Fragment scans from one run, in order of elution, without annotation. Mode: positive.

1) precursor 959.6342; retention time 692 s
591.391 3
649.413 3
707.458 3
765.501 3
957.164 4
957.661 4
959.639 100

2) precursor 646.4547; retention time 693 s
337.059 28
337.106 100
380.245 34
632.757 29

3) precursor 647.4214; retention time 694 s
337.107 28
438.286 5
467.311 5
533.335 5
554.884 5
632.424 15
647.424 100

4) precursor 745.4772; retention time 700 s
121.099 5
123.120 4
148.997 100
167.006 8
170.974 4
261.218 4
263.239 4
301.212 5
365.111 6
465.238 8
467.252 10
597.490 24
598.492 8
599.497 19
600.502 7
601.514 5
619.469 52
620.470 17
621.488 27
622.488 13
623.493 6
742.444 4
743.453 14
745.476 63

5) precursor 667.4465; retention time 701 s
651.428 7
651.773 5
665.519 5
667.443 100

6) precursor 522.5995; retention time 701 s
270.309 4
381.330 3
520.575 3
522.596 100

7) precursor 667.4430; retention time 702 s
481.316 5
651.429 4
667.444 100

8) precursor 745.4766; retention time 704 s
148.997 100
167.010 6
195.002 6
365.098 7
465.229 15
467.259 11
485.268 5
597.488 15
598.487 9
599.501 14
600.503 11
619.468 45
620.469 13
621.480 37
622.486 18
623.497 7
742.443 7
743.450 13
745.477 65

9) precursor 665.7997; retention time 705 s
87.043 69
423.267 53
438.787 58
481.308 55
591.374 51
651.436 85
651.764 100
652.101 67
662.755 51
663.452 72

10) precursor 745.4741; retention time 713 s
148.997 100
167.009 8
195.004 4
263.241 6
465.230 6
467.259 11
597.486 15
598.494 9
599.502 16
600.501 7
619.469 45
620.474 19
621.481 27
622.483 6
623.505 8
742.464 5
743.461 26
745.476 51

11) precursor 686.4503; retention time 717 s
452.288 3
539.347 3
655.419 3
670.781 4
671.121 5
684.455 3
686.450 100

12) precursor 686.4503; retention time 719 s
87.045 3
423.266 3
452.284 3
475.294 3
510.334 3
533.333 4
559.513 3
670.783 9
671.120 5
671.794 4
684.441 3
686.451 100

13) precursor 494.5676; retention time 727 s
336.805 4
381.803 4
491.294 10
492.548 4
494.567 100

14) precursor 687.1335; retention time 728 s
447.293 3
496.331 3
685.437 9
687.135 100

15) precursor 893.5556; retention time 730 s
538.231 2
539.241 100
540.244 39
541.245 7
583.230 5
584.231 3
614.250 5
615.257 33
616.258 12
617.261 3
893.555 45

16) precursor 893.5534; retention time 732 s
539.160 2
539.243 100
540.245 36
541.246 5
583.235 3
614.251 4
615.258 28
616.260 10
617.260 2
893.553 33

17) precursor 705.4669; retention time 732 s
365.136 7
423.266 11
690.808 14
705.466 100

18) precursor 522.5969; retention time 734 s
521.316 5
522.597 100

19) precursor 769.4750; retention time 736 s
170.976 2
325.211 14
326.223 3
467.249 9
468.259 3
489.238 16
490.243 3
599.505 2
767.458 4
769.476 100

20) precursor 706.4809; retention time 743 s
447.289 4
467.304 5
467.808 5
496.329 5
706.483 100

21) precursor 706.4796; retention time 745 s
467.299 4
577.500 3
706.481 100

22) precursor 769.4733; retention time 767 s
325.214 14
326.225 3
467.248 9
468.257 4
489.237 10
766.498 3
767.461 4
769.473 100

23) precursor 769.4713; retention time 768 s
170.982 4
325.211 9
467.252 7
489.233 13
767.473 5
769.476 100

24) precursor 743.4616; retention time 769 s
95.086 5
107.087 4
121.106 5
148.998 81
150.000 6
167.008 7
170.983 16
263.236 4
301.216 15
302.216 3
323.193 4
325.210 6
443.252 7
465.235 16
466.247 5
467.252 31
485.266 5
487.224 10
489.226 6
575.504 5
599.427 4
599.504 50
600.508 13
601.488 4
619.474 6
621.488 80
622.489 19
639.497 5
741.443 5
743.462 100

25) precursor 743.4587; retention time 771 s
135.119 6
148.998 81
167.008 7
170.981 7
263.238 6
301.214 15
323.195 6
325.206 6
431.192 4
443.256 9
465.238 18
466.238 6
467.256 22
487.219 9
489.234 10
597.491 4
599.504 44
600.501 15
602.518 4
621.483 83
622.491 21
639.500 5
640.494 4
743.459 100

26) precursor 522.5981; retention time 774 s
270.321 3
522.597 100

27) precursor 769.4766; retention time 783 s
170.982 5
195.004 4
325.214 10
326.217 2
327.229 3
465.240 2
467.252 6
468.264 2
469.265 3
489.238 12
490.240 4
491.249 3
767.464 4
769.476 100

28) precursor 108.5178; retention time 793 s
57.937 100
72.939 24
74.937 32
87.003 47
88.003 28
90.949 34
97.009 30
99.948 89
101.949 31
102.953 33

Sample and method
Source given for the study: food metagenome
Mass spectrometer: maXis
Study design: Untargeted metabolomics survey of many fruits, vegetables and herbs as part of the Global FoodOmics project. Each food item is extracted with ethanol and profiled by LC-MS/MS, with solvent blanks between samples.
Preparation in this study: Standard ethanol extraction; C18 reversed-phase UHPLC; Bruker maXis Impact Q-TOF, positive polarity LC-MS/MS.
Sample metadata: extract: ethanol; method: C18 RP-UHPLC, positive mode LC-MS/MS, Bruker maXis Impact; material: raspberry
Title: GFOP - Food - Plate2 fruit vegetable
Repository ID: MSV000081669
